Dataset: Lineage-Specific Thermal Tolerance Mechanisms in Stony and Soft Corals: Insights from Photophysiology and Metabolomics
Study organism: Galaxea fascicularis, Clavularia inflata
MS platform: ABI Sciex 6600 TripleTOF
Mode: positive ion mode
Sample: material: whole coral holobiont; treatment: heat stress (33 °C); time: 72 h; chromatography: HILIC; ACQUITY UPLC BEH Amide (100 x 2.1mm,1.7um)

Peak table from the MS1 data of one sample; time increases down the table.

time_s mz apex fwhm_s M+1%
256 282.014 1.2e7 17 18
256 104.107 1.2e7 11 8
256 307.062 6.6e6 27 32
256 98.071 6.2e6 5 6
256 126.022 5.7e6 66 -
256 125.025 4.5e6 58 -
256 323.040 3.5e6 15 27
256 112.062 2.8e6 38 -
256 382.999 1.7e6 13 33
256 240.987 1.6e6 25 -
256 203.103 1.2e6 20 -
256 307.012 1.1e6 16 -
256 156.102 1.1e6 7 -
256 243.037 9.6e5 18 -
256 284.046 7.6e6 27 30
256 266.036 4.9e6 26 27
256 300.024 3.2e6 14 21
256 256.965 2.9e6 16 11
256 398.977 1.8e6 15 26
256 267.049 1.6e6 16 -
256 440.003 1.6e6 13 -
256 424.025 1.6e6 9 44
256 283.000 1.4e6 13 -
256 85.051 1.3e6 31 -
256 138.066 1.2e6 66 -
256 165.060 8.4e5 20 -
257 85.029 8.2e6 3 -
257 233.152 1.7e6 3 -
257 261.046 9.7e5 3 -
258 173.081 4.9e6 4 -
258 118.086 4.8e6 9 -
258 162.112 1.2e6 4 -
258 258.065 1.0e6 5 -
258 171.087 8.9e5 3 -
258 198.053 2.4e6 3 -
258 82.065 2.3e6 5 -
258 144.102 1.4e6 5 -
258 83.073 1.2e6 4 -
258 192.123 1.0e6 21 -
258 242.087 9.6e5 4 -
258 168.138 8.2e5 3 -
259 182.079 7.9e6 3 9
259 319.186 4.0e6 3 -
259 254.161 3.2e6 3 -
259 396.358 3.0e6 6 33
259 204.078 1.9e6 4 -
259 230.114 1.3e6 3 -
259 114.103 1.3e6 5 -
259 99.092 8.8e5 11 -
260 185.082 1.3e6 30 -
260 214.144 1.1e6 5 -
260 120.102 9.3e5 4 -
260 83.060 7.7e6 7 -
260 98.071 6.4e6 7 -
260 126.077 5.1e6 7 -
260 759.398 2.4e6 4 44
260 665.267 1.2e6 5 38
260 398.374 1.1e6 9 -
260 679.282 1.0e6 6 -
260 170.129 9.7e5 4 -
261 97.076 3.9e6 15 -
261 73.076 1.7e6 7 -
261 266.160 1.4e6 3 -
261 164.082 1.1e6 46 -
262 168.069 5.4e6 5 -
262 115.050 1.0e6 109 -
262 123.047 9.3e5 2 -
262 155.982 1.2e6 30 -
262 247.004 1.0e6 58 -
263 99.055 5.5e6 10 -
263 112.112 2.4e6 5 -
263 140.107 1.8e6 5 -
263 202.023 1.0e6 25 -
263 74.071 8.9e5 5 -
263 398.097 8.4e5 4 -
263 159.115 7.3e6 5 -
263 240.108 6.1e6 4 18
263 256.085 4.6e6 4 -
263 196.073 4.4e6 4 -
263 102.055 2.2e6 5 -
263 337.210 1.7e6 3 -
263 216.171 1.7e6 4 -
263 281.134 1.5e6 4 -
263 84.081 1.0e6 7 -
263 72.044 1.0e6 4 -
263 297.112 9.9e5 3 -
263 258.118 8.7e5 4 -
264 287.208 1.1e7 3 17
264 206.077 2.5e6 60 -
264 120.081 1.3e6 8 -
264 95.049 1.3e6 4 -
264 177.077 1.1e6 36 -
265 83.060 5.8e6 3 7
265 364.016 1.0e6 22 -
265 112.087 6.1e6 5 -
265 94.065 4.7e6 6 -
265 70.065 3.3e6 5 -
265 139.018 9.8e5 28 -
266 137.063 2.5e6 3 -
266 180.978 2.2e6 28 -
266 79.021 1.3e6 3 -
267 162.112 4.4e6 3 -
267 239.019 1.4e6 33 -
267 127.073 8.5e5 5 -
267 83.060 7.0e6 5 6
267 98.071 6.0e6 16 -
267 126.077 5.2e6 3 -
267 96.056 2.9e6 5 -
267 162.076 2.6e6 5 -
268 195.124 2.1e6 3 -
268 104.053 1.3e6 4 -
268 478.174 1.1e6 4 -
269 340.004 8.2e5 20 -
269 141.066 9.2e6 3 -
269 115.087 2.2e6 3 -
269 230.150 1.1e6 5 -
269 307.012 1.1e6 24 -
270 154.084 9.6e5 3 -
271 275.196 1.1e7 3 17
271 145.099 6.5e6 5 8
271 273.192 4.0e6 4 -
271 301.212 2.7e6 4 -
271 244.103 2.6e6 4 -
271 202.155 2.3e6 5 -
271 274.975 1.6e6 24 -
271 368.104 1.5e6 5 -
271 82.998 1.3e6 13 -
271 242.070 1.0e7 4 11
271 182.058 1.0e7 4 -
271 84.081 5.2e6 7 -
271 160.045 4.5e6 29 -
271 267.119 3.3e6 4 28
271 200.026 2.3e6 43 -
271 384.082 2.1e6 5 -
271 283.096 1.9e6 4 -
271 143.038 1.6e6 28 -
271 168.052 1.4e6 27 -
271 325.152 1.3e6 3 -
271 369.187 1.3e6 3 -
271 358.066 1.2e6 3 -
271 184.056 1.0e6 4 -
271 323.194 9.7e5 3 -
271 272.208 8.5e5 3 -
272 140.068 6.2e6 4 -
272 200.077 4.7e6 4 -
272 216.054 4.3e6 3 -
272 77.042 3.8e6 4 -
272 235.165 2.3e6 3 -
272 156.042 1.4e6 3 -
272 455.981 8.1e5 11 -
273 203.150 8.3e5 3 -
273 183.061 1.0e7 68 -
273 99.055 4.3e6 7 -
273 262.038 2.4e6 6 -
273 82.998 1.1e6 17 -
273 348.039 1.1e6 23 -
273 465.001 9.5e5 20 -
273 216.003 9.4e5 36 -
274 130.086 1.1e7 4 7
274 146.081 4.6e6 5 -
274 323.040 4.4e6 22 -
274 242.036 4.0e6 24 -
274 285.048 2.8e6 20 -
274 281.030 2.6e6 26 -
274 123.040 2.0e6 29 -
274 143.995 1.8e6 28 -
274 382.015 1.6e6 23 -
274 185.059 1.5e6 30 -
274 338.967 1.5e6 26 -
274 298.978 1.4e6 24 -
274 224.025 1.4e6 23 -
274 255.980 1.2e6 26 -
274 339.017 9.8e5 13 -
274 384.996 8.3e5 7 -
275 166.051 1.2e7 82 13
275 307.062 7.3e6 20 32
275 297.991 6.0e6 21 13
275 240.003 5.8e6 26 -
275 266.036 5.1e6 19 28
275 197.992 3.0e6 31 15
275 322.990 2.9e6 28 -
275 398.976 2.7e6 21 23
275 286.043 2.6e6 15 -
275 382.998 2.3e6 20 -
275 258.998 2.2e6 20 22
275 440.003 2.0e6 22 -
275 283.000 1.8e6 15 -
275 243.037 1.2e6 24 -
275 425.027 9.8e5 19 -
275 414.954 9.4e5 21 -
275 356.966 8.4e5 23 -
275 284.046 8.4e6 20 -
275 265.052 5.3e6 24 30
275 256.964 3.7e6 22 14
275 258.014 2.5e6 25 20
275 184.045 1.5e6 23 -
275 244.033 1.3e6 22 -
275 401.009 1.1e6 9 -
275 212.093 8.3e5 13 -
276 223.041 3.4e6 46 -
276 97.991 3.3e6 68 -
276 424.025 2.1e6 18 -
276 340.988 2.0e6 22 36
276 324.042 1.2e6 17 -
276 242.000 9.5e5 25 -
276 325.023 9.2e5 26 -
277 300.024 3.7e6 22 -
277 240.987 2.4e6 20 -
277 116.986 1.9e6 28 -
277 199.039 1.6e6 26 -
277 101.008 1.3e6 55 -
277 185.021 1.1e6 27 -
277 225.039 1.2e6 40 -
277 241.004 9.2e5 21 -
277 480.979 9.1e5 24 -
278 126.022 6.6e6 11 -
278 182.032 2.8e6 32 -
278 247.201 1.7e6 8 -
278 224.042 8.9e5 30 -
279 144.033 7.0e6 70 8
279 179.005 1.1e7 4 6
279 242.087 3.5e6 3 13
279 258.065 2.6e6 3 -
279 263.196 2.0e6 3 -
279 86.097 1.8e6 14 -
279 182.066 1.3e6 29 -
279 283.114 1.1e6 3 -
279 165.042 8.7e5 12 -
279 162.043 8.6e5 25 -
280 182.079 4.8e6 4 -
280 99.055 3.9e6 3 -
280 142.086 3.5e6 4 -
280 261.045 2.0e6 9 -
280 198.053 1.5e6 3 -
280 277.023 1.2e6 9 -
280 152.071 9.8e5 4 -
281 98.096 1.6e6 4 -
281 441.005 8.7e5 26 -
281 126.022 5.3e6 11 -
282 299.200 1.1e6 9 -
283 83.060 4.9e6 3 -
283 228.134 1.3e6 5 -
285 115.087 4.5e6 3 -
285 128.071 1.6e6 4 -
286 118.086 7.1e6 8 -
286 126.077 5.2e6 5 -
286 177.076 1.1e6 11 -
286 272.164 1.0e6 4 -
286 102.066 8.5e5 7 -
287 162.076 8.4e6 5 8
287 83.060 6.3e6 7 6
287 88.076 3.9e6 3 -
287 125.071 1.5e6 9 -
287 203.103 1.1e6 7 -
287 409.244 9.8e5 4 -
287 177.066 9.8e5 5 -
287 96.044 8.9e5 9 -
287 178.071 8.2e5 11 -
287 115.087 7.2e6 4 -
287 204.123 2.6e6 3 -
287 95.060 2.1e6 6 -
287 192.123 1.3e6 5 -
287 169.061 1.0e6 3 -
287 177.113 8.8e5 11 -
288 148.097 4.7e6 3 -
289 219.145 3.4e6 3 -
289 107.053 1.3e6 5 -
289 290.219 2.2e6 3 -
290 190.107 6.7e6 3 -
291 357.142 9.1e6 9 19
291 303.191 3.3e6 10 -
291 244.085 2.3e6 7 -
292 500.245 1.1e7 7 38
292 413.176 3.6e6 5 -
292 402.260 1.9e6 3 -
293 283.114 7.3e6 5 -
293 728.395 2.8e6 3 -
293 568.805 2.6e6 4 -
293 102.055 8.5e6 11 -
293 260.098 7.0e6 5 -
293 417.704 5.6e6 4 67
293 251.625 5.2e6 3 -
293 489.260 4.4e6 4 -
293 497.249 4.4e6 4 -
293 299.091 3.7e6 6 -
293 807.939 2.2e6 3 -
294 183.082 8.8e6 15 -
294 409.716 8.7e6 4 51
294 417.154 7.4e6 5 -
294 142.086 3.1e6 9 -
295 333.202 1.1e7 5 21
295 659.344 4.0e6 3 -
295 560.266 3.5e6 5 -
295 79.797 1.6e6 5 -
295 160.113 6.4e6 10 -
296 355.184 3.1e6 5 -
297 112.076 2.2e6 19 -
297 290.218 1.7e6 8 -
297 325.173 1.0e6 7 -
297 98.975 5.1e6 17 -
297 160.129 2.9e6 12 -
297 160.056 2.3e6 11 -
297 159.989 2.0e6 8 -
297 160.152 1.9e6 5 -
297 96.081 1.5e6 7 -
297 107.052 1.1e6 6 -
298 160.078 5.1e6 10 -
298 201.069 2.7e6 3 -
298 145.105 1.5e6 7 -
298 159.992 1.4e6 12 -
298 188.093 1.3e6 12 -
299 185.082 1.5e6 13 -
299 115.087 1.2e7 4 8
299 82.065 1.2e7 3 -
300 156.113 5.0e6 5 -
300 437.159 2.7e6 3 -
300 111.092 2.2e6 13 -
300 174.136 1.9e6 5 -
300 113.107 1.6e6 5 -
300 250.053 1.6e6 7 -
300 1074.114 1.4e6 3 -
301 128.071 9.3e6 7 -
301 172.096 5.7e6 4 -
301 228.072 4.5e6 6 -
301 244.049 3.8e6 5 -
301 306.166 1.6e6 11 -
301 279.218 1.2e6 4 -
301 190.108 1.5e6 8 -
303 277.089 1.2e7 4 -
303 85.028 7.7e6 3 -
303 147.078 3.2e6 8 -
303 205.120 1.7e6 4 -
303 138.055 1.1e6 5 -
303 144.066 1.1e6 7 -
303 213.113 1.0e6 7 -
303 337.098 9.1e5 3 -
303 263.061 9.1e5 3 -
303 172.087 8.6e5 9 -
303 83.060 8.8e6 19 -
303 101.071 3.4e6 9 -
303 361.160 2.4e6 4 -
303 402.260 1.8e6 3 -
303 132.102 1.8e6 12 -
303 159.124 1.6e6 5 -
303 168.063 1.5e6 6 -
303 177.113 1.4e6 6 -
303 504.153 1.3e6 5 -
304 115.087 1.1e7 5 -
304 325.131 5.6e6 7 -
304 97.076 4.3e6 11 -
304 146.075 3.4e6 5 -
304 192.079 2.3e6 5 -
304 472.254 1.9e6 3 -
304 178.108 1.1e6 8 -
304 140.093 9.7e5 8 -
304 102.066 9.4e5 5 -
304 139.098 8.3e5 9 -
305 274.103 4.3e6 7 -
305 125.082 2.9e6 12 -
305 177.076 2.5e6 6 -
305 84.081 2.1e6 5 -
305 188.128 1.1e6 5 -
305 114.055 1.1e6 6 -
305 216.124 9.5e5 7 -
305 173.129 8.8e5 4 -
305 186.102 8.4e5 7 -
305 161.091 8.3e5 5 -
305 130.086 7.4e6 5 -
305 110.071 4.5e6 12 -
305 285.144 1.4e6 11 -
305 130.050 1.4e6 14 -
305 180.978 1.1e6 4 -
305 113.060 1.1e6 9 -
305 140.082 1.1e6 8 -
305 97.040 1.0e6 29 -
305 141.077 9.6e5 4 -
306 180.077 7.7e6 5 -
306 126.077 6.1e6 9 -
306 276.155 3.6e6 7 -
306 90.055 2.1e6 3 -
306 146.093 2.0e6 7 -
306 203.103 1.8e6 18 -
306 120.102 9.5e5 4 -
306 165.046 8.2e5 16 -
307 244.129 1.4e6 4 -
307 214.144 1.3e6 3 -
307 177.066 1.2e6 6 -
307 114.066 1.2e6 11 -
307 391.204 1.2e6 3 -
307 115.050 1.2e6 6 -
307 100.087 1.1e6 8 -
307 142.098 1.0e6 3 -
307 196.096 1.0e6 4 -
307 162.066 1.0e6 4 -
307 141.066 9.1e5 5 -
307 103.050 8.7e5 4 -
307 216.098 8.7e5 5 -
307 204.105 6.4e6 4 -
307 322.990 1.4e6 5 -
307 199.071 9.3e5 3 -
